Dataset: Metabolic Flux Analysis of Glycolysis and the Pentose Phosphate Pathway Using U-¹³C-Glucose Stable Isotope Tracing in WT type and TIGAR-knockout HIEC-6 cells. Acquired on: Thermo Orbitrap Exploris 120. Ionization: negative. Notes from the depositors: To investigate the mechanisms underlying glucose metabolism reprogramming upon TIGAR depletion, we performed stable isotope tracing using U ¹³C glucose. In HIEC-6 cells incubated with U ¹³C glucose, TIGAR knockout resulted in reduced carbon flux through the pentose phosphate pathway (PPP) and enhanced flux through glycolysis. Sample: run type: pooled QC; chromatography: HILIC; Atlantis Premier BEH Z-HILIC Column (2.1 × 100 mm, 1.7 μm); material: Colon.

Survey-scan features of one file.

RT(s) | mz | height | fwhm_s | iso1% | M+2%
214 | 1031.0617 | 7.7e4 | 2 | - | -
214 | 811.2628 | 7.6e4 | 2 | 48 | -
214 | 410.6236 | 7.3e4 | 2 | - | -
214 | 836.2484 | 6.9e4 | 2 | - | -
214 | 466.5847 | 6.5e4 | 3 | - | -
214 | 544.5117 | 6.1e4 | 3 | - | -
214 | 786.2761 | 6.0e4 | 2 | - | -
214 | 404.6318 | 6.0e4 | 2 | - | -
214 | 464.5881 | 5.9e4 | 2 | - | -
214 | 808.2661 | 5.8e4 | 2 | - | -
214 | 768.3065 | 5.6e4 | 2 | - | -
214 | 1011.1848 | 5.6e4 | 2 | - | -
214 | 638.4132 | 5.6e4 | 2 | - | -
214 | 860.2097 | 5.5e4 | 2 | - | -
214 | 468.5823 | 5.4e4 | 2 | - | -
214 | 803.2749 | 5.1e4 | 2 | - | -
214 | 959.1275 | 5.0e4 | 2 | - | -
214 | 1026.0713 | 4.9e4 | 2 | - | -
214 | 550.1973 | 4.9e4 | 2 | - | -
214 | 951.1401 | 4.7e4 | 2 | - | -
214 | 1014.0676 | 4.4e4 | 2 | - | -
214 | 802.2758 | 4.4e4 | 2 | - | -
214 | 770.3029 | 4.4e4 | 2 | - | -
214 | 1024.0741 | 4.4e4 | 2 | - | -
214 | 1013.1794 | 4.2e4 | 2 | - | -
214 | 620.4419 | 4.2e4 | 2 | - | -
214 | 392.6525 | 4.2e4 | 3 | - | -
214 | 1009.1850 | 4.1e4 | 2 | - | -
214 | 800.2796 | 4.1e4 | 2 | - | -
214 | 772.3001 | 3.9e4 | 2 | - | -
214 | 1030.0666 | 3.8e4 | 2 | - | -
214 | 918.1670 | 3.6e4 | 2 | - | -
214 | 1022.0766 | 3.6e4 | 2 | 98 | -
214 | 714.3429 | 3.6e4 | 2 | - | -
214 | 748.3380 | 3.4e4 | 3 | - | -
214 | 412.6211 | 3.3e4 | 2 | - | -
214 | 760.3199 | 3.3e4 | 2 | - | -
214 | 488.5509 | 3.2e4 | 2 | - | -
214 | 995.2078 | 3.1e4 | 2 | - | -
214 | 684.3896 | 2.7e4 | 2 | - | -
214 | 1015.1772 | 2.7e4 | 2 | - | -
214 | 536.5232 | 2.4e4 | 2 | - | -
214 | 826.2656 | 2.4e4 | 2 | - | -
214 | 997.2071 | 2.4e4 | 2 | - | -
214 | 1007.1884 | 2.2e4 | 2 | - | -
214 | 856.2155 | 1.7e5 | 2 | - | -
214 | 930.1474 | 1.4e5 | 1 | - | -
214 | 981.1567 | 1.3e5 | 1 | - | -
214 | 928.1498 | 1.2e5 | 1 | - | -
214 | 858.2121 | 1.1e5 | 2 | - | -
214 | 852.2204 | 1.0e5 | 2 | - | -
214 | 932.1429 | 9.1e4 | 2 | - | -
214 | 817.2521 | 9.0e4 | 1 | - | -
214 | 912.1768 | 7.9e4 | 2 | - | -
214 | 486.5533 | 7.5e4 | 3 | - | -
214 | 626.4291 | 7.4e4 | 2 | - | -
214 | 926.1513 | 6.8e4 | 2 | - | -
214 | 810.2626 | 6.7e4 | 2 | - | -
214 | 969.1757 | 6.3e4 | 2 | - | -
214 | 967.1778 | 6.2e4 | 2 | - | -
214 | 842.2387 | 6.1e4 | 3 | - | -
214 | 916.1722 | 6.1e4 | 2 | - | -
214 | 914.1743 | 5.4e4 | 2 | - | -
214 | 1038.0527 | 4.2e4 | 2 | - | -
214 | 924.1597 | 4.0e4 | 2 | - | -
214 | 910.1767 | 3.7e4 | 2 | - | -
214 | 610.4567 | 3.1e4 | 2 | - | -
214 | 564.4805 | 2.5e4 | 2 | - | -
215 | 576.7395 | 1.2e5 | 2 | - | -
215 | 478.7621 | 8.6e4 | 2 | - | -
215 | 574.7414 | 8.4e4 | 2 | - | -
216 | 500.8096 | 1.7e5 | 4 | - | -
216 | 772.6932 | 1.5e5 | 2 | - | -
216 | 870.6695 | 1.4e5 | 2 | - | -
216 | 674.7162 | 1.4e5 | 2 | - | -
216 | 738.6960 | 1.2e5 | 4 | - | -
216 | 812.6286 | 1.1e5 | 2 | - | -
216 | 770.6948 | 1.1e5 | 2 | - | -
216 | 868.6714 | 9.9e4 | 2 | - | -
216 | 814.6264 | 9.7e4 | 1 | - | -
216 | 676.7141 | 9.5e4 | 2 | - | -
216 | 872.6687 | 9.4e4 | 2 | - | -
216 | 638.7210 | 9.3e4 | 2 | - | -
216 | 672.7186 | 9.1e4 | 2 | - | -
216 | 846.6250 | 8.8e4 | 2 | - | -
216 | 578.7369 | 8.7e4 | 2 | - | -
216 | 774.6908 | 8.4e4 | 2 | - | -
216 | 476.7649 | 8.3e4 | 2 | - | -
216 | 910.6041 | 8.0e4 | 2 | - | -
216 | 848.6225 | 7.8e4 | 2 | - | -
216 | 406.8275 | 6.9e4 | 2 | - | -
216 | 912.6025 | 6.3e4 | 3 | - | -
216 | 740.6943 | 6.0e4 | 6 | - | -
216 | 810.6312 | 5.5e4 | 3 | - | -
216 | 504.8048 | 5.4e4 | 4 | - | -
216 | 714.6514 | 5.3e4 | 2 | - | -
216 | 542.7424 | 4.8e4 | 2 | - | -
216 | 898.7102 | 4.6e4 | 4 | - | -
216 | 642.7165 | 4.5e4 | 5 | - | -
216 | 702.7573 | 4.2e4 | 4 | - | -
216 | 776.6895 | 4.1e4 | 3 | - | -
216 | 716.6498 | 3.2e4 | 2 | - | -
216 | 678.7118 | 3.1e4 | 2 | - | -
216 | 502.8070 | 1.6e5 | 3 | - | -
216 | 836.6725 | 1.6e5 | 5 | - | -
216 | 407.8828 | 1.2e5 | 4 | 30 | 39
216 | 1032.6263 | 1.1e5 | 3 | - | -
216 | 834.6758 | 1.0e5 | 6 | 32 | -
216 | 564.7890 | 1.0e5 | 11 | - | -
216 | 505.8597 | 9.9e4 | 4 | - | -
216 | 968.6470 | 9.5e4 | 2 | - | -
216 | 838.6710 | 9.0e4 | 4 | - | -
216 | 736.6981 | 8.8e4 | 3 | - | -
216 | 640.7188 | 8.8e4 | 3 | - | -
216 | 966.6496 | 7.8e4 | 2 | - | -
216 | 932.6519 | 7.6e4 | 4 | - | -
216 | 1008.5820 | 5.8e4 | 2 | - | -
216 | 1034.6233 | 5.8e4 | 6 | - | -
216 | 506.8596 | 5.7e4 | 3 | - | -
216 | 504.8617 | 5.3e4 | 4 | - | -
216 | 406.8851 | 4.4e4 | 3 | - | -
216 | 466.8119 | 4.4e4 | 6 | - | -
216 | 800.7343 | 4.2e4 | 4 | - | -
216 | 874.6652 | 3.8e4 | 3 | - | -
216 | 972.6418 | 3.5e4 | 3 | - | -
216 | 1010.5796 | 3.4e4 | 3 | - | -
216 | 780.7648 | 3.0e4 | 4 | - | -
216 | 878.7420 | 2.9e4 | 5 | - | -
216 | 510.8785 | 2.5e4 | 7 | - | -
216 | 603.8359 | 2.5e4 | 3 | - | -
216 | 558.7719 | 2.4e4 | 4 | - | -
216 | 976.7171 | 2.3e4 | 4 | - | -
217 | 934.6492 | 1.2e5 | 4 | - | -
217 | 990.6931 | 1.1e5 | 3 | 41 | -
217 | 632.8994 | 1.0e5 | 4 | - | -
217 | 528.8498 | 9.9e4 | 4 | - | -
217 | 606.8596 | 9.8e4 | 10 | - | -
217 | 936.6471 | 9.5e4 | 3 | - | -
217 | 566.7864 | 8.2e4 | 10 | - | -
217 | 704.8349 | 7.2e4 | 9 | - | -
217 | 508.8820 | 7.1e4 | 10 | - | -
217 | 410.9036 | 6.9e4 | 7 | - | -
217 | 1000.7616 | 6.1e4 | 4 | - | -
217 | 804.8086 | 5.3e4 | 5 | - | -
217 | 482.8434 | 4.4e4 | 7 | - | -
217 | 706.8320 | 4.3e4 | 10 | - | -
217 | 580.8201 | 4.3e4 | 7 | - | -
217 | 921.8135 | 4.1e4 | 3 | 76 | -
217 | 820.7030 | 4.1e4 | 7 | - | -
217 | 484.8390 | 3.6e4 | 4 | - | -
217 | 628.8255 | 3.6e4 | 4 | - | -
217 | 1020.7292 | 3.5e4 | 3 | - | -
217 | 962.6872 | 3.4e4 | 2 | - | -
217 | 726.8031 | 3.3e4 | 10 | - | -
217 | 584.8118 | 3.2e4 | 4 | - | -
217 | 778.7676 | 3.1e4 | 4 | - | -
217 | 396.9794 | 3.1e4 | 9 | - | -
217 | 920.8124 | 2.8e4 | 2 | - | -
217 | 683.1004 | 2.7e4 | 9 | - | -
217 | 728.8795 | 1.7e5 | 4 | 18 | 49
217 | 430.9293 | 1.7e5 | 4 | - | -
217 | 846.8272 | 1.5e5 | 3 | - | -
217 | 748.8494 | 1.5e5 | 3 | - | -
217 | 826.8562 | 1.3e5 | 3 | - | -
217 | 862.7162 | 1.2e5 | 8 | 31 | 22
217 | 626.8271 | 1.2e5 | 4 | - | -
217 | 944.8031 | 9.4e4 | 3 | - | -
217 | 725.8582 | 9.3e4 | 3 | 53 | -
217 | 454.9176 | 8.4e4 | 3 | - | -
217 | 430.8722 | 7.8e4 | 4 | - | -
217 | 608.8554 | 6.3e4 | 6 | - | -
217 | 724.8600 | 6.0e4 | 3 | - | -
217 | 822.8347 | 6.0e4 | 3 | - | -
217 | 922.7561 | 5.9e4 | 3 | - | -
217 | 900.7865 | 5.9e4 | 5 | - | -
217 | 902.7856 | 5.6e4 | 3 | - | -
217 | 666.7620 | 5.5e4 | 10 | - | -
217 | 1036.6862 | 5.1e4 | 3 | 93 | 88
217 | 507.8574 | 4.9e4 | 4 | - | -
217 | 799.7878 | 4.8e4 | 4 | - | -
217 | 926.8306 | 4.5e4 | 2 | - | -
217 | 701.8119 | 4.3e4 | 5 | 68 | 73
217 | 412.9007 | 4.3e4 | 4 | - | -
217 | 412.9568 | 3.9e4 | 4 | - | -
217 | 798.7861 | 3.3e4 | 3 | - | -
217 | 899.7625 | 2.9e4 | 8 | - | -
217 | 898.7633 | 2.9e4 | 4 | - | -
217 | 896.7637 | 2.8e4 | 4 | - | -
217 | 436.9059 | 2.6e4 | 3 | - | -
217 | 680.7912 | 2.5e4 | 7 | - | -
217 | 938.6447 | 2.4e4 | 5 | - | -
218 | 552.8957 | 1.2e5 | 3 | - | -
218 | 960.6917 | 9.8e4 | 6 | - | -
218 | 627.8812 | 8.3e4 | 4 | 56 | 43
218 | 823.8344 | 7.7e4 | 3 | 82 | 45
218 | 1042.7773 | 5.6e4 | 3 | - | -
218 | 1030.6282 | 4.9e4 | 6 | - | -
218 | 998.7558 | 4.7e4 | 4 | - | -
218 | 510.9334 | 4.1e4 | 4 | - | -
218 | 730.8383 | 3.4e4 | 2 | - | -
218 | 632.8649 | 2.6e4 | 3 | - | -
218 | 840.6687 | 2.1e4 | 6 | - | -
218 | 626.8828 | 7.4e4 | 4 | - | -
218 | 802.8119 | 5.7e4 | 9 | - | -
218 | 582.8167 | 5.6e4 | 7 | - | -
218 | 828.8541 | 5.4e4 | 3 | - | -
218 | 1024.8070 | 3.7e4 | 3 | - | -
219 | 861.7206 | 5.1e4 | 8 | - | -
219 | 592.8308 | 3.1e4 | 10 | - | -
219 | 543.0555 | 3.1e4 | 7 | - | -
219 | 766.7374 | 2.5e4 | 2 | - | -
219 | 840.7183 | 2.5e4 | 3 | - | -
219 | 401.0753 | 2.4e4 | 3 | - | -
219 | 468.8097 | 2.2e4 | 9 | - | -
220 | 746.7678 | 4.1e4 | 11 | - | -
220 | 568.7844 | 3.3e4 | 10 | - | -
220 | 920.6772 | 2.8e4 | 7 | - | -
220 | 818.7076 | 4.2e4 | 7 | - | -
220 | 720.7285 | 2.2e4 | 3 | - | -
221 | 960.7483 | 4.7e4 | 8 | - | -
221 | 941.6976 | 3.0e4 | 8 | - | -
221 | 663.7695 | 2.4e4 | 10 | - | -
222 | 966.7683 | 6.6e4 | 7 | - | -
222 | 552.8950 | 5.5e4 | 4 | - | -
222 | 1022.8069 | 4.0e4 | 3 | - | -
222 | 631.9051 | 3.6e4 | 4 | - | -
222 | 665.7673 | 2.4e4 | 9 | - | -
222 | 972.7022 | 2.2e4 | 3 | - | -
222 | 1038.7815 | 1.3e5 | 3 | 25 | 79
222 | 886.7611 | 1.2e5 | 5 | 20 | 23
222 | 690.8069 | 8.7e4 | 9 | - | -
222 | 846.8289 | 8.4e4 | 3 | - | -
222 | 944.8037 | 6.6e4 | 3 | - | -
222 | 920.7579 | 6.1e4 | 3 | - | -
222 | 551.8999 | 5.8e4 | 3 | - | -
222 | 1042.7786 | 3.9e4 | 2 | - | -
222 | 866.8727 | 3.2e4 | 3 | - | -
223 | 650.8728 | 1.1e5 | 3 | 21 | -
223 | 984.7376 | 1.1e5 | 4 | - | -
223 | 604.8646 | 1.1e5 | 9 | - | -
223 | 788.7846 | 8.6e4 | 9 | 27 | 27
223 | 469.8832 | 5.8e4 | 7 | 25 | -
223 | 761.7458 | 4.6e4 | 8 | - | -
223 | 1001.7078 | 3.0e4 | 3 | - | -
223 | 921.8125 | 2.9e4 | 4 | - | -
223 | 1039.6749 | 2.7e4 | 6 | - | -
223 | 920.8138 | 2.6e4 | 3 | - | -
223 | 1024.8080 | 2.3e4 | 2 | - | -
223 | 923.8113 | 2.1e4 | 2 | - | -
223 | 506.8878 | 8.8e4 | 9 | - | -
223 | 938.7324 | 7.7e4 | 4 | - | -
223 | 924.8317 | 7.1e4 | 4 | 32 | 63
223 | 492.8545 | 6.4e4 | 9 | - | -
223 | 903.7314 | 3.3e4 | 4 | - | -
224 | 490.8566 | 1.3e5 | 10 | - | -
224 | 866.7914 | 1.2e5 | 8 | 28 | 68
224 | 964.7655 | 9.7e4 | 9 | 23 | -
224 | 408.9107 | 7.7e4 | 10 | - | -
224 | 961.7479 | 7.2e4 | 4 | 78 | 68
224 | 864.7696 | 6.2e4 | 8 | 72 | -
224 | 844.7481 | 6.2e4 | 10 | - | -
224 | 942.7230 | 5.8e4 | 4 | - | -
224 | 1034.6821 | 3.4e4 | 3 | - | -
224 | 973.6943 | 3.0e4 | 2 | - | -
224 | 644.8002 | 2.7e4 | 8 | - | -
224 | 870.7875 | 2.2e4 | 8 | - | -
224 | 768.8147 | 1.3e5 | 8 | 22 | 57
224 | 513.9305 | 8.9e4 | 12 | - | -
224 | 842.7514 | 8.7e4 | 9 | - | -
224 | 940.7252 | 7.3e4 | 8 | - | -
224 | 840.7585 | 6.6e4 | 6 | - | -
224 | 392.8796 | 6.5e4 | 7 | - | -
224 | 764.7938 | 5.9e4 | 8 | 70 | 73
224 | 916.6824 | 4.5e4 | 10 | - | -
224 | 939.6979 | 4.3e4 | 4 | - | -
224 | 1040.6972 | 4.1e4 | 7 | - | -
224 | 435.9508 | 3.9e4 | 5 | - | -
224 | 516.9503 | 3.6e4 | 5 | - | -
224 | 418.9737 | 3.2e4 | 8 | - | -
224 | 608.8871 | 3.2e4 | 13 | 52 | -
224 | 494.9563 | 2.9e4 | 10 | - | -
224 | 914.6856 | 2.8e4 | 3 | - | -
224 | 712.9047 | 2.3e4 | 2 | - | -
224 | 922.6932 | 2.2e4 | 4 | - | -
224 | 718.7329 | 2.2e4 | 7 | - | -
225 | 670.8371 | 1.2e5 | 9 | 16 | 50
225 | 744.7730 | 7.4e4 | 8 | - | -
225 | 863.7697 | 6.5e4 | 8 | - | -
225 | 415.9534 | 6.4e4 | 14 | 23 | -
225 | 862.7719 | 5.4e4 | 6 | - | -
225 | 512.9323 | 4.4e4 | 13 | - | -
225 | 742.7799 | 3.8e4 | 8 | - | -
225 | 936.7045 | 3.4e4 | 7 | - | -
225 | 816.7106 | 3.2e4 | 10 | - | -
225 | 841.7218 | 3.0e4 | 9 | - | -
225 | 614.9276 | 3.0e4 | 4 | - | -
225 | 720.7291 | 2.9e4 | 4 | - | -
225 | 1043.7534 | 2.8e4 | 3 | 71 | 57
225 | 839.7261 | 2.8e4 | 8 | - | -
225 | 702.8050 | 2.4e4 | 4 | - | -
225 | 822.7030 | 2.2e4 | 3 | - | -
225 | 703.8066 | 2.1e4 | 3 | - | -
225 | 572.8596 | 7.4e4 | 10 | 19 | 32
225 | 646.7951 | 5.9e4 | 9 | - | -
225 | 648.7909 | 4.8e4 | 4 | - | -
225 | 474.8827 | 3.6e4 | 10 | - | -
225 | 937.7039 | 3.4e4 | 4 | - | -
225 | 548.8153 | 3.2e4 | 6 | - | -
225 | 848.7966 | 3.2e4 | 6 | 53 | -
225 | 666.8172 | 3.0e4 | 8 | 46 | 104
225 | 507.8579 | 3.0e4 | 4 | - | -
225 | 826.7787 | 2.9e4 | 5 | - | -
225 | 740.7498 | 2.8e4 | 5 | 50 | 88
225 | 1035.6830 | 2.7e4 | 11 | - | -
225 | 838.7285 | 2.7e4 | 10 | - | -
225 | 644.7700 | 2.7e4 | 12 | - | -
225 | 1012.6347 | 2.4e4 | 3 | - | -
225 | 944.7763 | 2.3e4 | 4 | - | -
225 | 749.8210 | 2.2e4 | 6 | - | -
225 | 490.9136 | 2.2e4 | 10 | - | -
225 | 1019.7066 | 2.1e4 | 4 | 87 | 85
226 | 847.7972 | 3.4e4 | 7 | - | -
226 | 945.7744 | 3.4e4 | 7 | 84 | 59
226 | 654.8638 | 3.0e4 | 7 | - | -
226 | 514.9299 | 3.0e4 | 11 | - | -
226 | 550.8129 | 2.9e4 | 5 | - | -
226 | 846.7988 | 2.6e4 | 4 | - | -
226 | 752.8420 | 2.6e4 | 4 | - | -
226 | 840.7216 | 2.6e4 | 4 | - | -
226 | 728.8005 | 2.5e4 | 5 | - | -
226 | 467.8942 | 2.5e4 | 8 | - | -
226 | 624.7463 | 2.2e4 | 4 | - | -
226 | 622.7504 | 2.3e4 | 5 | - | -
227 | 921.7308 | 2.5e4 | 5 | - | -
227 | 750.8185 | 2.3e4 | 5 | 47 | -
227 | 607.8893 | 2.4e4 | 8 | - | -
228 | 748.8207 | 2.8e4 | 5 | - | -
228 | 685.8318 | 2.2e4 | 6 | - | -
229 | 414.9556 | 3.5e4 | 10 | - | -
229 | 412.9330 | 2.4e4 | 8 | - | -
230 | 497.9568 | 3.3e4 | 7 | 39 | -
230 | 489.8870 | 2.6e4 | 7 | - | -
231 | 496.9585 | 2.6e4 | 5 | - | -
231 | 391.9102 | 2.3e4 | 8 | - | -
231 | 411.9353 | 2.9e4 | 8 | - | -
231 | 399.9794 | 2.4e4 | 5 | - | -
233 | 427.9625 | 5.1e4 | 1 | - | -
233 | 631.9876 | 3.4e4 | 1 | - | -
233 | 411.9885 | 3.1e4 | 1 | - | -
233 | 534.0100 | 2.4e4 | 1 | - | -
233 | 647.9615 | 2.4e4 | 1 | - | -
233 | 597.0522 | 2.2e4 | 1 | - | -
233 | 499.0754 | 2.2e4 | 1 | - | -
233 | 645.0371 | 2.1e4 | 1 | - | -
233 | 452.0066 | 1.7e5 | 2 | 45 | -
233 | 451.0089 | 1.1e5 | 3 | - | -
233 | 587.0781 | 1.0e5 | 5 | - | -
233 | 571.1055 | 7.5e4 | 1 | - | -
233 | 549.1971 | 5.9e4 | 1 | - | -
233 | 611.1222 | 1.5e5 | 2 | - | -
233 | 517.1418 | 1.3e5 | 4 | - | -
233 | 871.2024 | 1.1e5 | 2 | - | -
233 | 693.1243 | 8.7e4 | 3 | - | -
233 | 849.1556 | 7.5e4 | 2 | - | -
233 | 569.0602 | 7.3e4 | 2 | - | -
233 | 606.0399 | 7.2e4 | 1 | - | -
233 | 855.2284 | 6.5e4 | 1 | - | -
233 | 652.0677 | 5.9e4 | 6 | - | -
234 | 594.1043 | 1.2e5 | 4 | - | -
234 | 394.9780 | 1.2e5 | 4 | - | -
234 | 427.0559 | 1.2e5 | 2 | - | -
234 | 649.0460 | 9.4e4 | 5 | - | -
234 | 668.0402 | 6.1e4 | 5 | - | -
234 | 390.1513 | 4.4e4 | 3 | - | -
234 | 494.1918 | 1.6e5 | 3 | - | -
234 | 989.3410 | 8.5e4 | 3 | - | -
234 | 650.1658 | 5.3e4 | 4 | - | -
234 | 614.0282 | 5.2e4 | 4 | - | -
234 | 889.1728 | 4.9e4 | 5 | - | -
235 | 713.2880 | 1.6e5 | 3 | - | -
235 | 792.1972 | 1.5e5 | 4 | 50 | -
235 | 951.3853 | 9.3e4 | 2 | - | -
235 | 648.0483 | 3.8e4 | 3 | - | -
235 | 1007.3066 | 1.4e5 | 3 | 80 | 61
235 | 706.1709 | 7.9e4 | 3 | - | -
235 | 478.1809 | 6.9e4 | 4 | - | -
235 | 630.0832 | 5.5e4 | 5 | - | -
236 | 632.0330 | 1.1e5 | 4 | 51 | -
236 | 808.1604 | 1.0e5 | 4 | - | -
236 | 449.0435 | 8.9e4 | 4 | - | -
236 | 613.0705 | 8.3e4 | 5 | - | -
236 | 651.1663 | 7.8e4 | 4 | 64 | -
236 | 501.0829 | 6.7e4 | 1 | - | -
236 | 830.1457 | 6.1e4 | 4 | - | -
236 | 873.1995 | 5.7e4 | 5 | - | -
236 | 529.9908 | 4.7e4 | 5 | - | -
236 | 579.1748 | 1.1e5 | 5 | - | -
236 | 554.0891 | 1.1e5 | 5 | - | -
236 | 553.0909 | 1.1e5 | 2 | - | -
236 | 409.9109 | 4.5e4 | 2 | - | -
